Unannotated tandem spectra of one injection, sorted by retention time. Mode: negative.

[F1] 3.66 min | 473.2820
473.278, 100;
195.975, 75;
116.072, 50;
193.975, 50;
226.166, 50;
242.111, 50;
343.159, 50;
113.064, 25;
130.085, 25;
135.029, 25;
142.964, 25;
144.963, 25;
181.049, 25;
195.985, 25;
197.974, 25;
246.969, 25;
246.985, 25;
250.962, 25;
292.062, 25;
301.149, 25;
321.076, 25;
433.211, 25;
456.032, 25;
463.208, 25

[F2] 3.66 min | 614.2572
570.221, 100;
473.266, 75;
272.796, 50;
362.151, 50;
614.254, 50;
92.926, 25;
94.920, 25;
260.782, 25;
262.773, 25;
268.794, 25;
270.795, 25;
286.763, 25;
321.076, 25;
437.250, 25;
473.278, 25;
578.340, 25;
584.346, 25

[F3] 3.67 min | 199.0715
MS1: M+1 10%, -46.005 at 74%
74.030, 100

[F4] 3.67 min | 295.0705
74.023, 100;
119.049, 100;
111.059, 67;
217.098, 67;
249.087, 67;
74.029, 33;
146.862, 33;
148.074, 33;
160.082, 33;
207.044, 33

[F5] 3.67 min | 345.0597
94.925, 100;
191.060, 100;
42.003, 50;
92.923, 50;
111.055, 50;
119.052, 50;
133.049, 50;
137.071, 50;
152.886, 50;
163.032, 50;
282.951, 50

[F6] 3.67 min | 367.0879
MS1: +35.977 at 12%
249.069, 100;
207.050, 67;
100.999, 33;
181.060, 33;
191.053, 33;
207.042, 33;
249.047, 33;
249.056, 33;
264.048, 33;
279.065, 33;
307.046, 33;
307.076, 33

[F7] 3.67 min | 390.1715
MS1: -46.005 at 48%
360.155, 100;
130.088, 67;
74.023, 33;
92.926, 33;
104.033, 33;
140.973, 33;
170.027, 33;
189.067, 33;
226.138, 33;
240.169, 33;
268.162, 33;
285.118, 33;
303.137, 33;
307.046, 33;
328.158, 33;
346.100, 33;
371.997, 33

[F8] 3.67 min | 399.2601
115.087, 100;
130.088, 100;
399.258, 100;
355.260, 67;
74.022, 33;
109.037, 33;
114.048, 33;
114.061, 33;
143.116, 33;
170.024, 33;
171.101, 33;
187.103, 33;
250.126, 33;
255.083, 33;
256.189, 33;
264.039, 33;
264.155, 33;
298.256, 33;
354.037, 33

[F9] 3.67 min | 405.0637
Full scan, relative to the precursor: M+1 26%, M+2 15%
405.060, 100;
145.024, 18;
241.019, 18;
119.052, 12;
163.045, 12;
298.009, 12;
197.024, 6;
241.032, 6;
253.155, 6;
326.973, 6;
369.984, 6;
387.069, 6

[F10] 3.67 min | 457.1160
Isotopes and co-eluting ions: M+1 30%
321.077, 100;
135.031, 7;
457.118, 7;
322.080, 5;
320.074, 3;
214.028, 2;
119.058, 2;
163.045, 2;
163.034, 1;
207.050, 1;
249.060, 1;
291.064, 1;
320.099, 1;
405.060, 1

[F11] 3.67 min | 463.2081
321.075, 100;
195.976, 40;
142.970, 38;
193.977, 22;
140.976, 19;
87.976, 13;
144.968, 13;
197.968, 13;
89.968, 11;
303.981, 11;
354.979, 11;
246.978, 8;
248.969, 8;
250.975, 8;
301.985, 8;
343.163, 8;
433.193, 8;
433.222, 8;
457.112, 8;
463.207, 8;
78.959, 5;
119.054, 5;
123.944, 5;
135.037, 5;
178.951, 5;
199.966, 5;
252.976, 5;
301.153, 5

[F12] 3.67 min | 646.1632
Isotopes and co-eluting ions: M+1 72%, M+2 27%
646.170, 100;
321.077, 69;
87.972, 34;
142.978, 34;
193.973, 34;
195.970, 34;
197.972, 34;
343.163, 34;
457.115, 34;
510.118, 34;
123.951, 17;
125.945, 17;
140.978, 17;
142.968, 17;
320.069, 17;
320.094, 17;
332.231, 17;
405.068, 17;
433.198, 17;
445.195, 17;
463.180, 17;
463.201, 17

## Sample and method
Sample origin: Homo sapiens
MS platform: ABI Sciex 6600 TripleTOF
Strain: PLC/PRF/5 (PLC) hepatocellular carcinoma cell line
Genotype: circLARP2 knockout
Material: Cultured cells
This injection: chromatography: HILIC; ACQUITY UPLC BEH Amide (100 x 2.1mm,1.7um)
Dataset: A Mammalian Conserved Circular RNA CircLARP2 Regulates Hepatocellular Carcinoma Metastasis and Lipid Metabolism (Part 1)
